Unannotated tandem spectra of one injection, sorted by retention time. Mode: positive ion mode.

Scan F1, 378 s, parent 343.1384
43.0018 20
55.0561 20
61.0297 60
69.0725 20
70.0654 40
81.0387 40
85.0314 100
91.0422 60
95.0615 20
97.0324 40
105.1111 20
109.0843 20
115.0361 20
127.0430 60
136.0652 60
145.0548 40
215.1497 40
240.2423 60

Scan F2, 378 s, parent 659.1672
179.0533 14
223.0228 3
308.1004 41
330.0836 10
335.0350 2
352.0696 100
641.1560 2

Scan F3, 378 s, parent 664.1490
78.8785 9
113.9489 9
126.8340 18
136.0652 61
184.1439 9
226.7510 9
232.0982 18
241.7280 9
250.1024 9
260.0021 9
348.0807 18
352.0617 81
428.0588 100
524.0699 65
542.0942 44
615.3685 18
659.1697 18
664.1403 18

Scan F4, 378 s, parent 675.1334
190.1595 3
203.0872 3
215.2528 3
227.1130 3
230.1304 3
242.7933 3
308.1128 5
312.2909 3
330.1015 5
352.9668 5
368.0342 100
386.0463 8
470.2670 5
524.0828 5
542.0975 5
546.0903 8
582.0978 5
657.1218 16

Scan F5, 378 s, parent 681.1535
52.0057 3
79.0009 3
89.8886 3
126.9068 3
127.1587 3
208.9734 3
213.1322 3
256.1257 3
259.8503 3
267.8766 3
286.2705 3
330.0938 6
368.0477 8
374.0493 100
552.0904 6
663.1229 6
675.1413 18
675.3860 6

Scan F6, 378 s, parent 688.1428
137.0786 11
250.1046 100
314.9814 11
341.0555 32
346.0595 11
370.0672 16
374.0520 21
394.0788 11
422.0207 21
439.0497 21
518.0582 11
519.1271 11
536.0707 21
553.0782 21
557.0879 11
573.1370 16
671.1159 75
688.1448 91

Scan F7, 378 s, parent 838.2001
224.9726 7
229.1167 7
250.1046 7
261.0387 7
291.7680 7
308.1103 7
331.1748 80
333.0444 7
341.0685 14
390.4159 7
410.0305 7
427.0998 7
427.3467 7
428.0530 53
671.1232 14
688.1816 20
691.1120 14
838.2009 100

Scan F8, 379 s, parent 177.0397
44.0504 3
51.9702 3
55.0186 3
70.0677 70
71.0712 100
74.0084 3
80.9426 3
84.0468 3
85.0457 8
86.0335 3
87.0638 3
98.0610 3
104.0089 3
113.0760 11
114.0779 27
115.0648 8
117.0831 5
134.0970 5

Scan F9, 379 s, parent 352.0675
44.9551 16
70.0677 33
71.0700 33
120.0025 33
130.0513 33
162.0307 33
174.0193 33
179.0533 33
205.9935 49
223.0207 100
227.0495 33
239.0414 33
278.0226 66
301.0565 33
307.0480 66
334.0557 33
335.0376 66
352.0723 49

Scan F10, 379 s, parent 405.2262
70.0654 35
74.0616 10
112.0903 5
113.0730 5
115.0889 5
144.0815 13
158.0978 16
175.1241 40
179.0552 12
213.0953 7
233.0691 6
241.1384 6
245.1376 6
259.1507 21
308.1029 9
361.1993 5
387.2124 18
405.2211 100

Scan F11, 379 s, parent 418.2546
46.0663 22
70.0689 44
116.0755 22
129.1058 22
158.0960 33
175.1334 22
185.1178 22
195.0942 22
203.1553 82
204.1621 44
213.0973 33
215.0734 33
216.0762 22
227.1257 100
259.1417 44
274.1300 44
400.2629 33
405.2296 78

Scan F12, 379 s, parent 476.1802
61.0319 4
74.0265 6
85.0301 8
88.0434 8
91.0422 8
97.0297 6
116.0361 13
127.0414 6
134.0482 100
145.0548 13
163.0682 37
330.0811 4
418.2414 6
432.2210 4

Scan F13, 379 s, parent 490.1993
84.0442 14
102.0617 4
130.0529 22
134.0498 4
145.0582 4
148.0645 100
163.0628 3
356.9995 3

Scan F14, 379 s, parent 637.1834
330.0862 100

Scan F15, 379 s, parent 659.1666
223.0207 2
330.0862 17
352.0723 100
615.3580 2

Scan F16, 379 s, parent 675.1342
169.1411 2
175.1111 2
180.0118 2
181.8284 2
213.0789 2
223.0123 2
248.9502 2
277.8797 2
308.1078 7
330.0912 10
352.0670 25
368.0396 83
386.0435 5
546.0739 10
623.1288 5
657.1218 12
659.1480 7
675.1340 100

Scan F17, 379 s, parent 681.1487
136.0603 2
168.9200 5
192.7829 2
198.1269 2
203.1473 2
221.8260 2
238.9979 2
269.1524 2
279.1039 5
292.2483 2
308.0930 2
330.0836 7
330.1909 2
368.0315 10
374.0493 100
657.1038 5
674.8930 5
675.1230 12

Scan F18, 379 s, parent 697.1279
97.8662 6
136.0685 12
158.8851 6
170.8746 6
183.1517 6
184.0791 12
189.0700 6
217.1684 6
348.0860 12
374.0439 18
390.0189 52
568.0645 12
570.0693 12
645.1335 12
679.1201 18
680.1497 12
694.9708 12
697.1176 100

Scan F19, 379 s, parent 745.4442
41.0252 1
70.0630 1
82.0222 1
226.1694 1
244.1748 4
258.1224 1
352.0591 1
357.2571 1
361.1832 2
389.1729 1
456.3403 1
484.2484 1
502.2823 1
687.4260 1
697.1139 3
726.6146 1
727.4368 1
745.4377 100

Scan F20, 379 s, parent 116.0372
41.0397 5
43.0203 5
50.0243 2
55.0218 2
58.0672 2
68.0521 2
70.0666 100
74.0242 5

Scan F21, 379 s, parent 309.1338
58.9972 9
76.0242 100
77.0261 22
84.0469 29
85.0497 17
116.0196 18
117.0224 10
130.0547 11
131.0551 7
142.0360 5
143.0377 8
144.0176 8
145.0177 8
162.0274 23
163.0289 22
179.0536 5
180.0573 5
234.0703 4

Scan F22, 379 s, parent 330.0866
76.0242 27
151.0500 9
152.0361 35
184.0069 11
201.0378 88
205.0610 14
237.0382 23
251.0727 9
255.0499 23
256.0361 21
267.0495 9
273.0611 18
278.0839 14
279.0714 11
285.0642 97
312.0778 37
313.0542 50
330.0840 100

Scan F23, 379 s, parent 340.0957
44.0495 17
84.0456 34
113.0358 17
127.0543 17
130.0547 25
131.0486 42
136.0654 17
151.0500 17
152.0344 34
181.0695 25
193.0349 25
199.0759 34
201.0398 34
256.0361 34
285.0594 100
312.0703 34
313.0542 25
330.0917 93

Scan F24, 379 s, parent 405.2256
70.0678 15
74.0605 8
100.0528 4
112.0890 11
115.0905 4
116.0711 4
144.0800 6
158.0998 14
175.1225 28
179.0536 16
213.0997 10
233.0651 4
245.1314 6
259.1465 24
352.1808 6
361.1944 6
387.2102 10
405.2272 100

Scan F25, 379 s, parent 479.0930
70.0690 3
175.1225 3
216.8809 3
217.0113 5
227.1218 3
235.1142 3
259.1533 3
267.0633 3
302.0575 3
308.0910 3
311.1400 3
312.0728 3
328.0395 5
332.0581 3
346.0495 100
352.1703 3
361.1917 3
405.2272 10

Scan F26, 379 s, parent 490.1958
84.0469 7
102.0575 11
130.0531 29
147.0830 7
148.0630 100
163.0648 5
346.0652 7
432.2011 3
479.1935 5

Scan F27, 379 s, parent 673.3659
53.0764 10
84.0443 20
102.0547 10
119.1497 10
148.0681 40
154.1017 10
203.2477 10
204.0580 10
220.0695 20
252.1405 20
323.2210 20
330.0840 40
331.1036 30
351.2162 20
365.1340 20
366.1552 20
470.2768 100
663.7971 20

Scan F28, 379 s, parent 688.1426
250.1071 62
314.9768 31
330.0942 31
341.0482 47
346.0521 97
422.0184 31
439.0473 31
470.2828 31
518.0364 31
536.0551 31
553.0921 31
558.7052 31
559.1172 31
568.1323 47
628.1529 31
670.1632 31
671.0986 100
673.3796 31

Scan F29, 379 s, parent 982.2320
140.0099 4
181.8135 4
185.1181 4
196.0713 4
204.2347 4
226.8910 4
239.7789 4
239.9922 4
330.0942 7
346.0625 7
357.9299 4
368.0616 7
387.9655 4
674.0909 7
675.1349 100
688.1641 11
752.9435 7
982.2447 7

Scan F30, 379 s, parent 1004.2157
196.1677 3
206.0765 3
207.1613 3
208.0442 3
210.7979 5
215.7709 3
298.7545 5
329.0966 3
330.0840 8
345.4093 3
546.2946 5
628.7941 5
675.1349 14
697.1185 100
747.7273 5
886.1942 5
982.0905 5
1004.2083 17

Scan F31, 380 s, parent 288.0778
50.9229 8
70.0655 39
71.0441 8
73.0336 16
81.0376 8
88.0317 8
95.0603 16
101.1198 8
104.1108 16
110.0775 39
113.0358 8
116.0787 8
117.0513 8
123.0422 8
156.0829 100
173.1049 16
185.0435 32
242.0715 16

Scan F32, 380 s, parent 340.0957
85.0484 40
110.0760 40
113.0373 40
116.0741 20
130.0547 100
131.0470 100
135.0656 20
136.0326 20
138.0595 20
139.0753 20
141.9456 20
156.0777 40
181.0676 60
185.0435 40
193.0369 40
199.0739 40
256.0946 40
257.1166 40

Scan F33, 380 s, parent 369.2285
58.0672 11
69.0458 5
72.9316 11
78.9548 5
116.0726 5
130.0531 11
183.9821 22
192.9705 27
198.0105 11
213.0504 11
235.9921 11
241.1627 22
250.0316 11
267.0059 11
272.1445 11
310.1492 16
352.1967 27
369.2300 100

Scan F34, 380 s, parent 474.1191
45.9919 6
70.0678 12
74.0605 12
86.1001 6
129.1028 6
130.0531 6
132.0722 6
147.1188 12
148.0390 6
159.9340 6
169.9813 6
184.0774 100
213.1304 12
248.1706 12
264.1202 12
344.0811 18
358.6961 12
391.2388 12

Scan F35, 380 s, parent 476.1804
61.0320 4
74.0230 7
85.0302 6
88.0409 15
89.0619 4
91.0396 9
97.0298 4
103.0438 4
116.0393 14
127.0432 4
134.0500 100
145.0550 18
163.0648 45
186.0869 4
215.1438 4
330.0866 4
474.2869 4

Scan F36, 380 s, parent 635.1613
70.0713 8
71.0251 8
95.8594 8
116.0393 8
132.0803 8
134.0467 42
136.0818 8
145.0465 8
163.0738 8
195.1043 8
219.2384 8
220.2425 8
328.0904 17
330.0942 25
377.0702 17
506.1266 25
527.5349 17
635.1605 100

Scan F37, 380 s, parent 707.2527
46.0577 3
92.0130 3
147.0677 3
181.0714 3
245.9351 3
246.1446 3
281.2992 3
283.9737 3
319.7537 3
328.0674 3
339.0889 3
348.0943 3
363.9855 3
365.1152 100
400.0441 7
421.4498 7
635.1818 10
672.9092 7

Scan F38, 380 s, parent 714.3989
62.0462 5
84.0675 3
93.9959 3
183.1576 3
228.1396 3
236.8349 3
253.1099 3
312.2044 3
340.2026 8
357.1911 5
365.1179 11
454.2628 8
539.3466 5
550.3061 5
567.3286 11
697.3931 5
712.2050 5
714.3970 100

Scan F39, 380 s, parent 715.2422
64.8865 4
148.1758 4
169.8457 4
181.0941 4
185.9699 4
199.1096 8
202.2192 4
258.1791 4
261.0981 8
455.2638 44
550.2995 8
567.3553 8
568.3400 8
670.3852 8
671.5501 8
697.4006 8
698.3696 8
715.2349 100

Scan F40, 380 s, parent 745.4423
75.0203 2
95.9337 1
130.0867 1
134.0825 1
158.1121 1
201.7678 1
223.0168 1
226.1591 2
230.0945 1
244.1729 4
253.1166 1
260.8030 1
407.9988 2
455.2668 4
502.2767 3
715.2274 4
715.4041 2
745.4348 100

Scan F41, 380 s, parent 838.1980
130.8251 8
163.1581 8
175.1801 8
226.1380 8
229.1085 15
229.8260 8
252.2699 8
255.2541 8
266.8062 8
290.0808 8
308.0638 8
313.0493 8
331.1906 62
428.0536 23
429.5232 15
691.0908 15
745.4540 92
838.1979 100

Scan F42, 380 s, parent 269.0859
40.0117 50
67.0587 50
83.0629 50
84.0546 50
93.0771 50
110.0613 50
123.0516 50
124.0639 50
126.9767 50
130.0900 100
137.0640 100
141.0162 50
141.9205 50
148.0681 50
151.0448 50
152.0327 50
156.0830 50
178.1296 100

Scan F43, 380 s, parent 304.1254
60.0446 15
83.0616 10
84.0456 100
101.0732 2
126.0630 3
128.0352 2
129.0693 7
130.0531 4
134.0484 4
143.0865 8
156.0742 2
171.0770 3
181.0658 2
185.0435 2
227.0731 2
245.0830 2

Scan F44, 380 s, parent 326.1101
43.0378 13
54.9812 13
56.0313 13
60.0479 13
61.0122 13
70.0655 26
81.0325 13
83.0655 13
84.0495 52
85.0303 26
88.0792 26
143.0865 26
152.0344 26
156.0285 26
193.0603 100
211.0817 52
236.1131 26
245.0808 26

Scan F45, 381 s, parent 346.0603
70.0655 84
74.0617 24
98.9860 100
116.0711 16
148.0698 16
171.1211 16
173.0106 41
181.0336 24
183.0131 16
193.0388 16
199.0680 16
199.9772 16
203.1095 24
211.0470 16
216.9968 41
227.0244 41
239.0265 32
245.1248 32

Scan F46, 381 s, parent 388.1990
46.0644 41
61.0298 12
71.0844 12
73.0325 12
85.0290 100
91.0410 29
97.0312 17
101.0633 17
111.0469 23
115.0363 29
127.0448 12
129.0565 57
145.0533 29
153.0672 12
163.0666 23
199.0779 17
259.1036 17
347.0594 17

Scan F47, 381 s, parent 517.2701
101.0986 7
126.0661 7
127.0891 7
129.0613 7
144.0699 14
155.0715 7
156.0602 7
171.1248 20
186.0927 14
199.1136 36
213.1387 20
270.1521 20
308.0910 20
314.1842 100
346.0522 14
370.0245 14
384.0035 14
486.2583 14

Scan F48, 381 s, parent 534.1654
99.0587 20
145.8873 10
155.0330 10
157.0431 10
160.8560 10
163.1671 10
209.0631 20
258.0641 74
260.0909 20
314.1867 29
339.0734 20
361.0796 39
414.1164 20
436.1222 49
442.1093 20
517.1381 29
517.2787 20
534.1664 100

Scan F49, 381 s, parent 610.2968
47.9266 2
55.0844 2
145.9467 2
173.8898 4
180.0555 2
183.1386 2
188.8636 4
221.0902 4
267.0083 4
281.0659 4
296.2119 4
299.0753 4
303.1552 4
308.0960 10
309.1107 4
355.0934 18
534.1730 4
610.2935 100

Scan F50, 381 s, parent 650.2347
55.9104 7
61.9279 7
125.9699 7
132.9766 7
145.0872 7
179.0592 21
184.7951 7
195.7979 7
205.7680 7
205.9495 7
228.0653 7
233.0544 7
291.0871 14
308.1034 100
355.0854 21
415.0464 14
533.6274 14
610.2970 90

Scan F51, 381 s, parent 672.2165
43.9107 4
49.9588 4
155.1941 4
179.0592 7
182.1813 4
190.0707 4
200.1263 4
211.2614 4
212.2225 4
264.1546 4
267.9276 4
284.1254 4
308.1058 7
330.0841 100
365.1126 11
468.2675 7
539.0073 7
672.2096 7

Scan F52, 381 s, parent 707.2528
40.9488 2
51.9004 2
136.0540 2
147.0813 4
164.0462 2
220.8332 2
236.0721 2
244.2279 2
245.0346 2
270.3115 2
293.7739 2
313.0742 2
330.0892 10
345.7699 2
357.4117 2
365.1234 100
482.8646 4
634.4065 4

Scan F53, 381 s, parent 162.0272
43.0203 50
44.0514 10
45.0589 5
57.0320 10
58.0672 31
59.0739 16
59.9194 5
60.0849 70
69.0364 5
72.0462 5
78.9873 5
85.0328 100
86.0597 5
102.0945 84
103.0396 65
118.8447 5
121.0549 5
123.1062 5

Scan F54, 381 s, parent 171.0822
41.0379 6
42.0333 6
45.0381 6
56.0482 13
68.0498 13
81.0464 13
82.0503 13
83.0655 64
84.0637 52
96.0687 31
97.0741 46
98.0806 19
102.0959 13
103.0410 13
109.0786 13
110.0790 19
124.0920 25
125.0913 100

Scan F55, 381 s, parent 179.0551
42.9604 10
45.0334 12
55.0103 12
58.0190 12
58.9962 100
68.0451 12
69.0364 12
71.0666 12
73.0337 12
76.0230 60
86.9918 24
97.0436 12
116.0166 12
120.0781 24
128.0129 10
136.0572 12
171.0898 12
174.1290 12

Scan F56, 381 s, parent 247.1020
41.0415 5
55.0208 16
56.0503 11
59.0793 5
70.0631 5
73.0312 11
76.0217 5
84.0830 100
85.0354 5
96.0467 11
97.0312 5
100.0402 16
101.0238 27
118.0554 11
130.0531 22
136.0638 27
138.0645 16
183.1196 11

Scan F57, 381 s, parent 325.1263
78.0173 50
84.0482 50
91.0437 50
94.0109 50
97.0312 50
113.0433 50
126.0583 75
130.0563 75
138.0629 100
153.8646 50
178.0414 50
179.0311 50
186.0294 50
190.0784 50
200.0428 50
211.0755 50
298.8129 75
311.8346 50

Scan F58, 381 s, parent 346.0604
70.0655 100
98.9860 47
100.0360 14
116.0772 14
148.0681 14
168.0082 14
171.1174 21
173.0143 21
176.9985 14
181.0298 14
199.9752 35
217.0093 28
225.0278 21
227.0287 21
245.1204 35
249.1191 21
283.0154 21
346.0574 28

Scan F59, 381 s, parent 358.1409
60.0816 11
61.0265 2
70.0690 9
86.1001 16
98.9902 4
101.0252 4
104.1108 100
118.8723 2
125.0033 14
143.0343 4
166.0720 7
175.0649 9
181.0280 7
184.0755 91
298.0020 4
340.1327 7
341.1157 4
358.1401 9

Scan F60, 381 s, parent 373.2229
44.0225 3
60.0413 6
70.0690 6
81.9688 3
84.0817 24
101.1085 6
116.0742 16
119.8919 3
129.1028 89
181.1017 6
198.0916 6
216.1365 6
218.0042 6
240.1468 9
258.1544 6
276.1609 6
365.1234 100
373.2240 9

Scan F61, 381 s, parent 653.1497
84.0856 9
129.1012 9
149.8606 3
220.9565 3
222.0650 6
226.1338 3
239.9879 3
243.9447 3
251.0861 3
282.9942 3
288.3290 3
290.0426 3
312.0654 6
312.8753 3
346.0574 100
352.0675 6
524.1094 13
635.1465 16

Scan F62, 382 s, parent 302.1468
58.0715 2
70.0667 3
86.0623 100
132.0739 28
143.0848 70
156.0812 2
171.0825 10
245.1227 17
257.1258 2

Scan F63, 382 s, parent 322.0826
58.0640 40
84.0482 40
86.0663 40
90.0407 40
114.0421 20
130.0515 60
140.0200 40
143.0882 80
148.0510 40
149.0531 40
155.0873 60
159.0803 40
171.0807 40
181.0677 100
182.0771 40
184.0089 40
259.0811 40
305.2093 40

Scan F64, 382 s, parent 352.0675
120.0089 19
162.0292 13
174.0177 13
179.0612 13
186.0332 13
189.0336 19
189.9971 13
205.9919 25
208.9189 13
213.0320 13
220.0049 13
223.0232 100
239.0527 13
243.0434 13
245.0655 13
301.0521 25
307.0387 25
335.0407 25

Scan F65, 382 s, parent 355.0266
70.0667 13
84.0482 20
98.0876 13
99.0937 13
102.0590 13
114.0601 13
143.0898 40
157.0995 26
160.0674 49
201.0957 38
236.9907 20
247.1003 66
249.0061 20
251.0082 33
265.0302 26
295.0038 50
309.0168 100
355.0219 86

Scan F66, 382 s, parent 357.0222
40.0108 14
70.0725 21
98.0890 14
99.0993 14
102.0547 21
124.0764 14
143.0865 63
152.0812 21
157.0995 21
160.0692 21
201.1037 21
247.0981 100
253.0072 27
267.0221 21
297.0009 48
311.0113 37
340.2001 21
357.0213 55

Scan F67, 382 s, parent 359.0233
104.1080 47
132.0690 47
143.0848 79
157.1013 31
160.0727 31
181.9860 31
184.0756 63
185.0875 31
189.0897 31
198.9927 31
201.0937 47
229.0852 31
239.1135 31
247.1025 100
255.0006 47
269.0307 31
298.9976 79
313.0096 63

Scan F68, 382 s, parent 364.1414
58.0597 13
84.0431 39
114.0586 26
130.0515 39
142.0327 26
154.0599 26
171.0807 52
177.0378 52
185.0455 26
188.1805 26
213.0320 26
217.0735 26
243.0587 39
245.0699 26
247.0981 26
305.0988 100
347.1145 26
364.1412 52

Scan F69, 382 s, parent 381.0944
60.9585 33
69.0143 33
70.0678 67
71.8888 33
86.0975 67
141.0696 33
142.0294 33
163.0667 33
168.9970 33
169.1012 33
171.0788 33
179.0593 33
183.1482 33
189.7879 33
196.0163 33
291.0008 100
334.9944 67
381.0981 100

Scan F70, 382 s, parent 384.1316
85.0316 2
136.0671 2
162.0811 3
192.0580 3
206.0685 4
234.0661 6
252.0826 100
384.1330 4

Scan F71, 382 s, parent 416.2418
57.0702 4
70.0667 7
84.0431 7
86.0623 4
101.0775 9
111.0454 4
112.0935 4
114.0556 9
115.0906 4
116.0787 7
158.0945 7
175.1263 20
242.1219 7
252.0826 24
268.1509 9
269.1367 16
286.1592 11
416.2441 100

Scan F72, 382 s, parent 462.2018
70.0620 10
74.0690 10
102.0618 10
110.9137 5
112.0816 5
120.0689 100
120.9035 5
129.1124 5
129.9089 5
133.0545 5
147.0711 10
156.9375 5
163.0685 10
170.7885 5
175.1003 5
192.9764 5
341.0275 34
416.2556 27

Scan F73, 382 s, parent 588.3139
60.0403 3
70.0714 3
70.9742 3
84.0431 3
116.0681 3
120.0689 3
126.0583 10
132.8227 3
173.0976 3
184.1767 3
186.0812 3
204.0942 7
213.1264 100
215.1480 7
280.1032 10
281.1084 7
385.2328 14
526.1094 7

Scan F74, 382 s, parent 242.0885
60.0838 7
71.0749 16
86.1002 100
98.9888 6
104.1094 57
106.9942 15
125.0065 34
137.0031 62
165.0034 12
166.0684 42
183.0189 4
184.0794 81

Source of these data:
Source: Homo sapiens
MS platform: ABI Sciex 6600 TripleTOF
Genotype: wild type
Strain: MCF-7
Material: breast cancer cells
Run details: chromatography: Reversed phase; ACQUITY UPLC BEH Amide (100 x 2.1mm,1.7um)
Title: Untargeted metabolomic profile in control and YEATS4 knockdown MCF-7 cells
